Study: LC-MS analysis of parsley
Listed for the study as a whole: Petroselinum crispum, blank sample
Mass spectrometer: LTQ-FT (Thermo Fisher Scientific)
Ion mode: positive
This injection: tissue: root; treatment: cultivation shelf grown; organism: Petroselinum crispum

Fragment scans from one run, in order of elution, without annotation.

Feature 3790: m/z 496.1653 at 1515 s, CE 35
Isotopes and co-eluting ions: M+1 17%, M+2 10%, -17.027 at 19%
145.0560 19
158.9890 11
162.8528 27
177.1497 4
207.1905 13
231.0413 3
249.0544 11
253.3084 5
267.0554 84
284.9708 14
302.8405 53
320.1920 37
321.0510 100
323.1758 5
334.2557 4
338.3412 7
339.0576 53
347.0848 5
356.1690 45
383.1236 15
460.6927 10
478.7283 5

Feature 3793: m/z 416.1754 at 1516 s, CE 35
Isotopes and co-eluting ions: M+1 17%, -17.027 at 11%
144.9666 1
152.0581 3
162.9009 5
222.9260 3
302.9852 2
320.3328 13
321.0629 47
338.8759 100
353.1087 2
356.1322 2
398.1072 2
398.7446 9

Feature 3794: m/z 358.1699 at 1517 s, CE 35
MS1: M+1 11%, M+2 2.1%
115.0085 11
164.1011 9
178.1503 3
179.0310 4
197.1573 3
208.8850 15
209.9548 6
237.1783 3
258.1451 9
258.8733 13
259.7746 44
268.8443 4
290.7401 2
293.1453 7
294.9196 72
296.0035 100
313.2415 7
314.2070 4
315.2494 3
340.1349 13
340.7464 47
341.7621 55

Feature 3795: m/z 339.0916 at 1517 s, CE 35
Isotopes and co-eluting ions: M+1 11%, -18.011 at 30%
159.0526 7
160.0710 2
162.8532 16
177.1071 7
183.0618 4
201.0921 5
219.1727 30
237.2211 2
261.0225 3
267.3162 6
292.1813 4
293.0798 6
295.1920 2
298.0471 3
302.1648 6
303.2314 19
304.1809 21
309.1638 4
318.0412 3
320.2267 46
321.0311 100
321.9182 5

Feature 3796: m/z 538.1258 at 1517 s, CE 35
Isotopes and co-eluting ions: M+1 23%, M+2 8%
231.1353 6
232.1221 1
306.0771 10
307.0335 4
317.1006 4
318.1971 2
334.0515 100
335.1494 51
368.4359 2
395.2564 1
409.1262 77
410.1755 37
463.0658 2
520.2048 12
521.3705 8

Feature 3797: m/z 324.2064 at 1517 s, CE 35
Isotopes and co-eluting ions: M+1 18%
212.1596 3
268.1673 100

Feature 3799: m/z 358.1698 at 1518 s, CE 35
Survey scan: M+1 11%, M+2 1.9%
115.0008 9
127.0987 1
133.0150 2
144.9926 1
149.9710 5
162.8140 3
178.9058 4
208.8419 17
226.0794 4
241.0034 3
257.9718 10
258.9113 40
277.1411 2
293.0080 1
295.1029 100
340.6885 61

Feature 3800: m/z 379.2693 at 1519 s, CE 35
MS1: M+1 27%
112.0134 6
129.0668 26
233.0649 2
234.2339 6
305.2472 100
308.2377 8
344.3971 5
361.3683 36
362.3248 12

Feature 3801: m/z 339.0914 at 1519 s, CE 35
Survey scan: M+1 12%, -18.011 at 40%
127.1029 2
144.8823 8
162.9225 19
183.1268 5
203.2605 3
219.0891 18
256.7849 2
261.0234 5
267.1338 2
272.2289 2
273.1165 3
284.1773 2
285.0174 3
292.7609 4
294.1008 5
298.1794 6
302.3734 9
303.2219 7
304.3301 17
320.2686 62
321.1498 100
321.8963 3

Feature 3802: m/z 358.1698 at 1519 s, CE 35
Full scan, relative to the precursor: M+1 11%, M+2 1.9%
114.8904 8
164.1229 4
178.9006 9
197.1252 4
208.8451 8
209.8658 9
226.1423 5
241.0773 5
241.9289 4
258.2628 10
258.9468 15
259.7562 41
278.0094 5
295.0840 46
295.9423 100
312.3198 6
313.1122 4
314.3048 5
315.2820 6
318.0728 5
342.3311 4
350.0641 4

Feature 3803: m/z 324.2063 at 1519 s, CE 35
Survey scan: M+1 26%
212.1328 3
268.1332 100

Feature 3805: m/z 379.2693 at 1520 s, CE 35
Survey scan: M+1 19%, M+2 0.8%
112.0966 5
129.0709 22
233.1536 2
234.2047 6
305.2443 100
308.3019 3
344.2990 2
361.3529 22
362.4091 4

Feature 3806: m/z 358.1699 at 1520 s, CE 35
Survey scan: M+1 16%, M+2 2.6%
114.9286 8
127.0217 1
132.8743 2
149.9809 3
162.9868 4
178.8162 3
208.8217 15
226.0590 4
240.8737 2
257.9237 5
258.8343 34
276.8733 1
294.2543 21
295.0644 100
312.2472 1
340.7935 64

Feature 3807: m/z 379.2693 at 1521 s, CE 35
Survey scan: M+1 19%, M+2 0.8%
112.0473 6
129.1361 26
130.1738 2
233.1772 1
234.2159 5
305.2439 100
306.2536 23
308.2926 3
344.3110 2
361.3823 22
362.3703 10

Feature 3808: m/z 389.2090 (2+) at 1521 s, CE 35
144.9942 2
162.8665 6
177.0104 7
190.1263 4
203.2807 5
301.2015 1
302.9247 2
320.2972 5
320.9101 20
338.2336 1
339.0288 14
359.1313 2
379.3747 100

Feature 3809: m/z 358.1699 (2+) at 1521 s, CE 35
114.9451 5
129.1463 2
145.0108 1
162.9901 1
177.0304 22
190.0688 19
190.8263 2
203.2363 18
208.8678 3
241.1110 1
258.7736 11
271.2009 1
277.1390 1
294.3721 7
295.0588 12
295.9963 1
296.9865 1
324.9099 2
340.7014 1
342.9448 2
379.2961 100

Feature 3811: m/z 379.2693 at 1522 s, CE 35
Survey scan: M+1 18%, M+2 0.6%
112.1192 5
129.0870 20
233.2182 2
234.2151 4
305.2502 100
308.3754 2
344.3541 2
361.3631 20
362.3640 3

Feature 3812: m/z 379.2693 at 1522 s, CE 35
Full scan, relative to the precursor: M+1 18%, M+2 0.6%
112.0854 6
129.0837 26
130.1219 3
234.2253 5
235.1686 1
305.2359 100
306.2268 35
308.2878 1
344.3896 1
361.3399 20
362.3462 11
363.2473 1

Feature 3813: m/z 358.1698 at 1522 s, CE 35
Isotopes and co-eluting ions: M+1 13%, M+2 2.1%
115.0440 9
132.9742 1
145.0767 1
149.9861 3
162.9060 4
173.0291 1
208.7625 18
222.9817 2
226.1203 4
229.1337 1
241.1013 2
259.0374 26
295.0444 100
296.3479 1
312.2067 3
317.1778 1
338.7497 2
339.6637 6
341.0370 34
349.8986 1

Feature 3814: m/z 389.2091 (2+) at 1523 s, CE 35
144.9554 3
162.8871 6
177.0031 7
190.0602 5
203.2610 5
302.9944 2
320.3229 5
321.0640 17
338.8131 14
379.3590 100

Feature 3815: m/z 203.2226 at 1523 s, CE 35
112.1062 9
129.0747 100
132.1576 1

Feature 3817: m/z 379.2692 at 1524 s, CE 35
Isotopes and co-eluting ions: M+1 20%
112.1404 6
129.0688 25
130.1149 2
233.1404 2
234.1098 5
305.2395 100
306.2235 21
308.2306 1
361.3127 18
362.3678 8

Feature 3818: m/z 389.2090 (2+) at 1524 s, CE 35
145.0372 3
162.8521 6
177.0226 7
190.1134 6
203.2402 5
302.9957 2
320.3163 3
320.9247 19
338.4796 3
339.0942 11
359.1501 1
379.3527 100

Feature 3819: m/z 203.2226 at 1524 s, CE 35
112.0192 9
129.0387 100

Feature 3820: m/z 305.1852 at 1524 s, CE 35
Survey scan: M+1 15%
129.1578 1
155.1373 4
177.0707 2
234.0986 100

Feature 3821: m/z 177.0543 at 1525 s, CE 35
144.9700 100

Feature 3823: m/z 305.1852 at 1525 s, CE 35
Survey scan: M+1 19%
129.1205 1
155.1409 4
177.0899 3
234.1323 100

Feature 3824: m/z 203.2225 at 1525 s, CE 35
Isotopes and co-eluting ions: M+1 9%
112.0333 10
129.0616 100

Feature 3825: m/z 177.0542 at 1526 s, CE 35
144.9331 100

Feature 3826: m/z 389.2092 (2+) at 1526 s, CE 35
144.9474 3
162.9355 6
176.9940 7
190.0894 4
203.2148 5
302.8398 3
320.7863 24
321.9159 1
338.3102 2
338.9612 14
340.0336 1
379.3496 100
380.4402 9

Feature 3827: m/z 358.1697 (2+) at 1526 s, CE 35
115.0208 6
129.0826 2
145.0546 2
177.0582 26
190.0922 19
190.9779 1
203.2870 20
208.7993 3
247.2076 2
258.0474 2
258.8973 10
294.1818 3
295.0911 14
296.9469 2
314.2012 2
324.6049 3
325.2213 2
340.6867 1
341.4370 2
342.2753 5
343.0717 4
379.4042 100

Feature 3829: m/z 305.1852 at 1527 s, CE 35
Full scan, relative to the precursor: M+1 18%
129.1555 1
155.0683 4
177.0671 3
234.1095 100

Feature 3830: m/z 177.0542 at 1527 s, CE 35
144.9772 100

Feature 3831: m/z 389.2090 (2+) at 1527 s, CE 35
145.0409 2
162.9335 6
177.0993 7
190.0929 6
190.7987 1
203.3097 6
303.0472 2
320.3346 5
320.9948 20
338.3949 2
339.0152 14
379.3079 100
380.3197 12

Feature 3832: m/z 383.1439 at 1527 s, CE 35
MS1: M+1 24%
145.1304 3
175.0399 2
203.0677 9
217.1111 7
221.2565 8
227.1340 5
245.1689 9
263.1058 62
299.2389 3
307.2626 1
308.2897 3
311.1930 1
329.2103 3
347.1732 13
348.2047 6
365.1619 100

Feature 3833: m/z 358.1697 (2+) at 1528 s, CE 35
115.0117 5
129.2013 2
132.8914 2
144.9577 2
162.9285 2
177.0320 26
190.0783 24
191.1074 2
203.2775 19
208.9041 3
258.7712 12
276.9927 3
294.8436 17
296.0977 2
314.1906 2
324.8431 10
341.0101 3
341.9247 6
342.5485 4
343.1780 4
351.3092 3
379.2794 100

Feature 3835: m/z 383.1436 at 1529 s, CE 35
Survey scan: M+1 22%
145.0152 3
175.0727 2
203.0935 10
217.1025 5
221.1593 11
227.1341 5
245.0670 9
263.0899 67
299.2092 2
308.2103 2
329.1699 3
347.1406 13
348.1206 7
365.1751 100

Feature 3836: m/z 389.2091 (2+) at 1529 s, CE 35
145.0529 3
162.8441 6
177.0392 7
190.1047 6
190.8089 1
203.2402 4
303.0472 2
320.2379 4
320.9510 20
322.0947 1
338.8974 15
359.0978 1
379.3575 100
380.4507 11

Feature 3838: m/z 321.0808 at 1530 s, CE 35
97.1134 7
126.9317 24
144.9854 41
148.9277 6
162.9078 72
206.9482 5
218.2452 9
233.1973 6
250.1483 6
261.1066 5
267.1084 10
275.1312 34
276.1160 6
283.7075 8
284.9773 18
293.1725 11
299.1386 15
301.1688 5
302.2088 12
303.0441 100
304.8709 7
311.9678 17

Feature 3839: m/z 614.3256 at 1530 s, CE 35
193.1482 16
244.0662 29
245.2998 16
303.1787 33
322.1425 24
323.3997 58
341.0806 21
410.4692 33
437.9419 46
482.3384 17
484.7737 100
498.3487 21
509.2581 15
510.0390 32
516.2033 30
548.0008 62
552.3953 23
568.1472 92
570.1533 50
582.7136 76
591.8757 28
596.0532 65

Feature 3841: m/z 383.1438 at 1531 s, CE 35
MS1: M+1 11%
145.0675 3
175.0790 1
203.0935 10
217.2098 6
221.1287 9
227.1309 5
245.1915 8
263.1805 66
287.1293 1
299.0310 2
329.2158 3
347.1897 14
348.2757 4
365.1743 100

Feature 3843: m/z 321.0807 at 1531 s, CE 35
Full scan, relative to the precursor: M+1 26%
127.0322 25
144.9223 52
158.9936 11
162.9642 66
183.2281 3
216.0923 3
217.2468 4
218.1584 3
242.9485 6
250.1691 7
251.7437 4
261.3021 5
275.1892 56
276.9841 5
285.1276 13
289.2914 3
291.2588 3
292.8163 3
297.2576 4
303.0105 100
304.1390 6
312.0261 7

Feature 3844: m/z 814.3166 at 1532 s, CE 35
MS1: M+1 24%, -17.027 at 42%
352.3873 21
380.3403 50
400.2788 61
549.2202 100
550.1818 65
577.9699 48
641.0042 18
682.3315 14
685.5982 18
726.0665 53
754.5976 47
796.0991 32

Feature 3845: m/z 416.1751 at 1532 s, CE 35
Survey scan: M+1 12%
162.9144 4
164.0095 3
169.0586 1
223.8765 2
302.9602 2
303.9795 4
320.0293 5
320.9844 20
321.9604 52
329.0057 2
338.2837 9
338.9934 60
339.8847 100
351.9192 1
357.2497 2
371.3284 2
379.2950 3
382.1431 1
397.4175 2
398.7262 7
399.6581 27
408.1219 3

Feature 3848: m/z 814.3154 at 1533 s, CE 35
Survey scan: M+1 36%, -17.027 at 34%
320.9750 10
364.2589 21
438.5065 39
489.0731 18
549.2595 56
551.6321 20
563.6407 18
570.4835 43
603.4058 16
604.4638 19
621.3896 100
637.5599 20
651.3531 29
665.6969 12
667.6252 12
685.3118 19

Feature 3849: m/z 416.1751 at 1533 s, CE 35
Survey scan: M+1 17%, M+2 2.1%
162.9692 9
163.8875 3
219.9005 2
223.1155 2
288.1676 3
304.1440 3
312.7256 3
318.9020 2
320.2173 6
320.9524 34
321.8726 63
337.3315 2
338.3881 11
339.1218 72
340.0370 100
352.2149 5
357.1570 4
371.0732 4
373.2295 2
398.8839 12
399.8355 18
408.0481 3

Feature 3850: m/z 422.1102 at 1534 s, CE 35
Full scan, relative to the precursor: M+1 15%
170.9610 32
245.1134 16
259.9982 100
275.1188 2
301.9742 3
386.1935 4
404.0717 10

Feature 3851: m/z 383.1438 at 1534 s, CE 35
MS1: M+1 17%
145.1699 2
146.0853 2
203.1039 3
204.1536 5
217.0903 3
218.1246 4
221.0605 5
222.1598 7
227.2209 2
228.1474 2
245.0591 2
246.1191 7
263.1477 16
264.1154 43
300.2380 2
330.2604 4
347.3265 1
348.2091 14
349.1531 5
366.1563 100

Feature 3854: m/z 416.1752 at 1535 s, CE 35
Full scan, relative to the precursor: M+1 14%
126.8814 1
163.0164 4
163.9237 1
167.9905 2
222.8914 2
302.1699 2
303.2610 3
304.0433 1
320.8605 40
321.9504 25
338.3192 10
338.9761 100
339.9908 32
352.2765 1
356.3585 1
398.1167 5
398.9201 14
399.7795 8

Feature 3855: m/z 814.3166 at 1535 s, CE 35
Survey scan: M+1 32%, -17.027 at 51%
341.1878 84
577.0795 72
592.3123 61
603.6374 21
619.9799 33
637.6237 42
679.0028 58
733.3698 62
767.5254 100
778.3048 38
796.5802 26

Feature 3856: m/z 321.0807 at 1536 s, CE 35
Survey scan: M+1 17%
96.8638 4
126.9756 12
144.9232 29
148.9899 4
157.9565 3
158.8264 7
162.9090 58
177.0394 5
182.7861 2
209.0999 3
216.9022 7
233.1859 3
239.1157 3
239.7612 3
249.1551 3
258.8513 6
275.1395 40
276.1790 4
277.0377 3
285.0018 16
303.2124 100
304.0632 3

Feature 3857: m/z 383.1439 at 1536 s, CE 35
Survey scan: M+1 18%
145.0063 2
146.0710 2
175.0301 1
176.1829 1
203.1162 4
204.0261 8
217.1356 2
218.2234 4
221.0911 6
222.0957 8
228.0857 3
245.1624 2
246.0741 7
263.0847 18
264.1663 61
299.9868 4
312.2428 1
330.1720 7
348.2308 14
349.1296 8
365.7173 12
366.3411 100

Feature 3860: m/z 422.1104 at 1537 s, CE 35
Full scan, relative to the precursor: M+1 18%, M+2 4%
170.9672 28
171.9894 3
246.0770 1
260.0117 100
261.1222 14
302.0325 2
386.1449 3
387.1068 1
404.1275 11
405.1798 3

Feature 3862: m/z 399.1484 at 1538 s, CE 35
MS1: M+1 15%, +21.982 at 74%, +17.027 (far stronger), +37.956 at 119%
130.1059 12
187.1088 13
213.2148 19
224.2776 13
229.2613 13
235.9757 17
250.1206 35
251.2832 18
252.2436 14
255.1166 15
283.0266 15
292.3315 10
334.1667 11
339.0745 14
353.1004 37
367.3829 15
369.2468 11
370.1796 11
381.1821 100
382.1510 51
389.2367 16
390.9436 23

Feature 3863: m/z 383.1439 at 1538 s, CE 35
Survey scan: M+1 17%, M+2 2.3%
146.0868 1
203.0989 4
204.1366 4
218.1761 5
221.1924 4
222.1336 5
227.0565 2
228.1421 2
245.0518 3
246.1925 5
263.0887 13
264.0722 35
300.2661 1
330.1727 4
348.2003 13
349.2648 5
366.2471 100
374.9822 2

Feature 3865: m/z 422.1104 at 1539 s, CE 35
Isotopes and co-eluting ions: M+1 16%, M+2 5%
170.9572 28
172.0512 8
260.0325 100
261.0608 29
301.9600 3
358.7124 3
386.0145 5
387.1487 2
404.1445 13
405.1746 5

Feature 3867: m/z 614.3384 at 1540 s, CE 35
292.3151 33
322.3248 23
348.9228 17
353.4031 16
390.2805 27
408.3185 25
409.9342 21
414.6824 34
438.0215 23
442.1609 29
481.5785 26
523.7438 42
528.1152 65
545.2846 43
552.3967 40
554.0320 26
568.0706 17
569.0862 13
570.0433 26
590.3617 13
596.2498 100
597.2407 22

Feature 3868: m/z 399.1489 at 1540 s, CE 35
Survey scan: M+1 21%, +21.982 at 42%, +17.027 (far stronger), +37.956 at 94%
150.1583 16
163.0623 18
203.1798 23
207.2185 13
213.1592 62
214.0889 30
237.1057 36
284.2260 37
301.9781 22
310.8121 13
311.6978 22
313.2517 17
322.7440 20
327.3976 12
337.1166 28
353.0954 31
357.3418 10
358.2858 19
379.0721 20
381.2050 100
382.2178 26
385.0680 14

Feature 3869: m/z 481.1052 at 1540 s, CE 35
231.0695 2
305.2418 4
334.0384 1
335.1172 2
352.1523 100
462.7306 3
463.3338 8

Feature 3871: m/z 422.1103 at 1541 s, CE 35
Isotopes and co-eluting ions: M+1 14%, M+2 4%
170.9438 28
172.0230 7
260.0542 100
261.1274 25
302.0146 3
358.7779 2
386.0001 5
387.1887 2
404.1367 12
405.2112 5
